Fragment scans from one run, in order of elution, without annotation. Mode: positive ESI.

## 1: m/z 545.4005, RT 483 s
mz = { 241.9477,300.8801,301.2022,303.8959,304.8983,321.8772,323.2553,327.2219,343.2218,344.8460,353.1123,359.8500,363.2293,372.9166,383.4434,437.0692,438.2420,440.2586,466.5687,500.8549,529.6968,545.3988 };
intensity = { 86,78,73,85,68,73,73,142,111,92,69,96,76,73,69,72,76,73,70,84,73,1000 };

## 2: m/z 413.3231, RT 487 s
mz = { 62.0359,90.9810,157.0800,213.9399,244.0768,258.0773,270.3395,277.1233,288.9232,295.2801,300.8866,302.8848,305.2421,329.1690,338.8659,339.2304,346.8573,355.1815,357.2226,371.2639,411.4715,413.3212 };
intensity = { 76,100,91,76,82,73,79,89,73,105,97,76,82,76,82,95,88,86,75,73,85,1000 };

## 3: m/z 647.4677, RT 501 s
mz = { 178.0635,192.9995,195.1125,279.1238,308.9522,312.8606,323.2410,327.2184,332.1947,336.2470,354.9563,359.8462,362.4341,369.2326,371.1297,372.8705,374.2383,420.8108,442.9698,474.7328,569.1920,647.4688 };
intensity = { 89,92,94,156,97,89,97,101,101,92,90,143,99,115,104,101,115,103,97,92,115,1000 };

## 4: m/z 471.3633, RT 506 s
mz = { 128.9583,142.9444,165.9213,197.0862,200.9451,219.0321,221.0787,277.0584,295.0580,320.8471,325.2384,343.2392,356.2574,363.1231,368.1026,378.1635,386.2047,422.2964,458.8713,469.1917,469.4156,471.3641 };
intensity = { 65,57,52,75,56,54,48,62,56,49,67,52,58,57,68,53,55,50,54,59,54,1000 };

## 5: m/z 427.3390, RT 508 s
mz = { 90.9772,121.1036,129.9241,143.0850,149.0528,158.9642,185.9210,195.9827,213.0859,220.7597,256.8843,293.2136,299.1330,317.2042,341.1973,345.2301,355.1931,361.1561,361.2278,409.3290,425.2837,427.3381 };
intensity = { 80,96,118,100,94,99,88,102,83,119,80,88,100,85,124,110,85,108,108,96,102,1000 };

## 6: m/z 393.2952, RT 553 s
mz = { 57.9272,105.9870,138.0574,148.0373,149.0229,151.0298,157.0273,158.9614,184.8893,188.9088,191.0948,196.0659,226.9426,229.1312,240.1787,272.1397,279.1499,291.0079,309.1928,323.1154,361.1705,391.2796 };
intensity = { 95,79,97,82,1000,79,92,92,137,88,94,79,88,85,89,89,91,92,104,78,79,92 };

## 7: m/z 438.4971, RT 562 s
mz = { 80.9527,107.9712,161.0233,184.8891,200.8604,212.2390,214.2524,215.2617,238.0699,240.2743,242.2798,243.2882,247.2484,250.0697,253.8658,270.3227,286.8382,311.2272,315.1810,386.2820,436.3374,438.5024 };
intensity = { 123,87,81,167,92,103,91,86,80,94,87,80,83,91,80,83,123,94,143,80,78,1000 };

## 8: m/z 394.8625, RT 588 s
mz = { 107.0580,134.0928,161.0964,162.0617,165.1282,177.1306,191.1009,193.0102,226.9487,239.0554,257.0112,262.1164,272.9601,280.1837,299.1316,301.2050,303.2476,305.1580,340.3598,351.1870,369.0409,379.3128 };
intensity = { 222,1000,222,326,226,218,230,218,234,226,266,286,238,343,242,218,214,339,214,234,246,601 };

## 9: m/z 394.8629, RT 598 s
mz = { 90.9795,132.9847,135.0837,137.0990,146.0797,148.1194,150.0662,164.0773,169.1088,184.8864,185.8933,189.0453,190.0881,197.0411,206.1175,249.1648,295.9219,303.2285,323.1283,324.0879,324.2596,379.3251 };
intensity = { 637,894,540,575,681,593,549,531,788,885,602,637,575,531,557,540,761,1000,557,540,540,832 };

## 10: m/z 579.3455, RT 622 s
mz = { 107.9649,136.9827,140.0453,163.0070,184.8865,203.0610,216.0965,221.0003,241.0378,251.0122,255.0485,284.8080,309.0319,315.1814,327.2321,328.2252,385.0324,427.1505,534.2303,535.2095,535.3015,579.3473 };
intensity = { 130,93,137,112,127,98,109,102,107,130,93,102,105,100,180,161,123,93,116,104,120,1000 };

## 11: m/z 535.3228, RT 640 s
mz = { 109.1019,158.9619,162.9974,166.9803,191.9097,199.0566,199.1480,201.0180,229.9717,233.0022,233.0295,311.1217,315.1779,350.1073,354.9947,355.2572,367.0995,371.1667,400.2847,484.8383,489.3882,535.3182 };
intensity = { 142,103,229,110,106,114,127,116,140,99,101,104,104,129,125,112,110,106,99,99,149,1000 };

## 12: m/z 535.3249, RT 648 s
mz = { 132.9894,155.0283,158.9667,160.9778,162.9978,163.9973,206.9835,241.2705,252.0919,269.0461,284.8081,300.9360,319.8005,332.8284,354.8062,356.2569,371.1903,399.0408,402.2799,429.2692,491.2989,535.3251 };
intensity = { 156,102,107,163,156,111,102,102,127,104,117,107,102,188,104,102,104,102,125,111,109,1000 };

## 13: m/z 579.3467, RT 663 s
mz = { 90.9770,106.9499,158.9587,162.9967,169.0468,175.0395,203.0738,221.0043,224.9763,275.9867,288.7197,307.0081,327.2267,327.2664,328.2238,343.2137,373.2322,443.1403,443.1696,565.7856,577.2056,579.3483 };
intensity = { 114,102,97,132,99,129,97,101,97,111,318,134,166,122,107,95,144,204,112,104,117,1000 };

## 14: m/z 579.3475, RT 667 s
mz = { 146.9097,148.9786,184.8952,190.8974,199.0524,199.0889,212.0099,241.0396,301.1425,327.2273,327.2733,330.0918,345.1936,373.2386,373.8911,374.2316,411.0226,443.0520,453.8925,510.2314,522.4998,579.3468 };
intensity = { 114,169,102,107,95,121,104,97,90,273,100,97,98,111,117,90,102,92,119,111,107,1000 };

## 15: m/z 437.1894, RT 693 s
mz = { 90.9770,104.9926,135.0087,162.9974,163.9968,169.0365,184.8837,184.9840,235.0196,261.1837,299.1538,301.1656,303.1533,310.0951,325.2070,327.2261,342.1555,369.2011,420.2961,435.2426,435.3252,437.1869 };
intensity = { 107,87,91,232,88,122,91,101,91,83,90,90,98,87,118,220,84,124,91,83,164,1000 };

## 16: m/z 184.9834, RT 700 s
mz = { 98.9624,100.9558,102.9553,112.0724,112.9475,114.9559,115.9678,116.9718,117.9577,118.9655,126.9657,127.9687,128.9632,130.9493,132.9182,132.9466,134.9635,140.0263,143.0697,148.9618,150.9538,182.0804 };
intensity = { 130,72,75,96,65,96,93,1000,81,136,285,67,224,151,71,90,93,68,80,227,78,69 };

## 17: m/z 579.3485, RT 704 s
mz = { 90.9751,113.9916,135.0006,148.0808,158.9617,172.9802,221.0021,238.9509,288.1122,288.1560,311.0905,322.6938,327.2271,339.1836,343.2307,345.1961,347.1935,367.0044,369.1707,395.2099,530.2220,579.3489 };
intensity = { 75,102,90,100,76,87,90,76,82,102,72,81,268,84,153,78,88,78,81,91,82,1000 };

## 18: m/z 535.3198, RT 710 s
mz = { 65.9505,90.9751,126.0220,134.9966,146.9026,162.9961,184.8918,190.9030,198.9040,217.9826,218.9934,263.1182,276.9982,299.0318,343.2154,373.2305,385.1728,385.2586,388.3591,403.1933,431.8182,535.3234 };
intensity = { 105,99,110,112,145,152,95,99,95,95,105,132,103,101,116,101,105,116,105,180,143,1000 };

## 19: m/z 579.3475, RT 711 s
mz = { 90.9772,174.9964,175.0359,184.0142,208.0973,211.0385,221.0013,227.0862,241.0480,242.0305,283.0826,302.2199,303.1295,309.0211,315.1343,327.2240,327.2950,345.0443,345.1957,373.2228,453.2025,579.3471 };
intensity = { 94,98,121,98,105,115,89,122,91,94,100,108,94,112,107,430,89,94,103,170,107,1000 };

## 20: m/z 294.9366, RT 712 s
mz = { 90.9783,111.0771,114.9592,115.9645,117.9592,119.9557,133.9775,135.9737,145.9667,147.9500,151.0424,158.9682,179.9727,207.0892,229.9518,231.9520,232.9503,247.1260,247.9684,249.9601,254.2836,283.1260 };
intensity = { 220,93,88,1000,559,131,136,103,96,100,102,188,96,110,91,112,91,95,128,133,138,91 };

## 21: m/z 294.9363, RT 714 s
mz = { 90.9750,90.9977,100.9561,103.8731,107.9710,115.9637,116.9715,117.9598,119.9539,133.9768,135.9699,142.9965,158.9650,172.0819,208.1144,216.0933,229.9511,230.0948,231.9514,232.9496,247.9664,254.1346 };
intensity = { 128,152,182,134,124,611,130,1000,206,208,272,126,319,134,112,122,216,108,188,124,160,122 };

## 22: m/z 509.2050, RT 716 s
mz = { 90.9788,133.0901,162.9989,178.9102,189.0889,205.0458,214.0497,225.0239,233.0872,261.0069,272.9959,304.1306,311.2891,325.2052,325.2375,327.2250,328.2292,338.7806,340.1908,343.2319,352.9696,373.2263 };
intensity = { 96,107,106,131,104,92,107,107,92,107,89,92,89,133,102,1000,154,107,106,97,107,227 };

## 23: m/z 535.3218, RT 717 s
mz = { 90.9769,96.0905,122.0567,132.9869,135.0038,135.9051,142.0851,163.0023,183.0582,221.0929,231.0971,299.1244,321.0635,325.2124,398.7823,399.1277,425.0983,454.4095,469.1386,486.7790,493.2611,535.3239 };
intensity = { 123,121,143,123,147,163,123,221,121,125,138,156,132,154,147,125,132,123,127,170,127,1000 };

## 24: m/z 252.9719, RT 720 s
mz = { 96.0984,107.0456,107.0662,115.9653,117.9570,119.9510,120.9218,125.9596,127.9576,133.9724,146.0941,156.0547,167.9965,170.0927,172.0845,173.0899,187.0308,192.1990,195.0912,221.1167,224.1273,236.1467 };
intensity = { 111,150,107,1000,326,72,82,115,80,113,109,160,92,86,100,94,86,100,102,115,96,109 };

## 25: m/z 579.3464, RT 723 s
mz = { 90.9770,139.0401,170.0511,184.8864,251.0103,253.1022,262.8635,270.1623,290.0352,300.2017,327.2266,343.2411,353.2313,372.0294,373.2304,374.2374,441.2048,443.1428,494.2420,520.1309,577.3154,579.3488 };
intensity = { 218,191,93,91,116,116,101,108,106,99,369,91,96,91,128,101,89,88,140,94,89,1000 };

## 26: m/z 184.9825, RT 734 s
mz = { 84.9445,87.9386,88.8694,98.9604,99.9619,100.9556,106.0606,116.9718,117.9545,117.9752,118.9642,123.9728,126.9668,128.9691,132.9320,132.9641,141.9833,148.9587,150.9515,154.9738,164.9570,169.0959 };
intensity = { 115,93,91,460,89,239,99,1000,119,89,103,97,358,109,105,247,89,126,119,99,126,105 };

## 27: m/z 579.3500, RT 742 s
mz = { 163.0047,170.9652,171.0120,173.0117,207.0094,226.0335,233.0783,277.0582,327.2259,328.2243,345.1965,355.2711,371.1524,373.2239,378.2754,411.1324,443.1327,491.2289,491.3258,513.2000,577.3286,579.3484 };
intensity = { 145,111,111,119,132,115,113,134,377,164,155,147,134,172,123,164,111,115,117,134,111,1000 };

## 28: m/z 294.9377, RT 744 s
mz = { 76.9347,90.8728,90.9763,100.1131,107.0889,115.9626,116.9699,117.9588,118.9575,119.0492,119.9576,133.9732,158.8561,158.9668,173.0717,184.0792,205.0973,211.9449,216.0849,229.9595,247.9646,254.1351 };
intensity = { 128,117,232,112,160,897,122,1000,174,92,110,144,117,273,119,113,113,166,119,106,94,101 };

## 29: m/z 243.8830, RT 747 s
mz = { 95.9757,100.1105,107.0621,124.0854,130.1573,135.9748,142.1604,143.1618,160.0837,161.9707,166.0158,174.9967,175.0519,175.1098,184.2042,186.2194,187.2240,192.8682,198.9966,201.1111,204.0254,242.2813 };
intensity = { 139,326,179,122,210,149,411,210,120,120,151,149,120,165,452,328,114,157,112,134,116,1000 };

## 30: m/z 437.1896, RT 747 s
mz = { 90.9744,91.9790,132.9458,162.9960,164.9724,180.9611,197.0050,202.9931,215.0575,231.0944,239.0954,250.9884,255.0564,299.1596,303.1218,322.1334,327.2208,350.1369,393.2159,397.1528,435.3189,437.1885 };
intensity = { 111,90,109,176,92,94,98,90,94,102,94,103,175,87,178,84,175,94,89,87,173,1000 };

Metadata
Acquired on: maXis
Run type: blank
Method: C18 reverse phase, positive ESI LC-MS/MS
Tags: Metabolomics
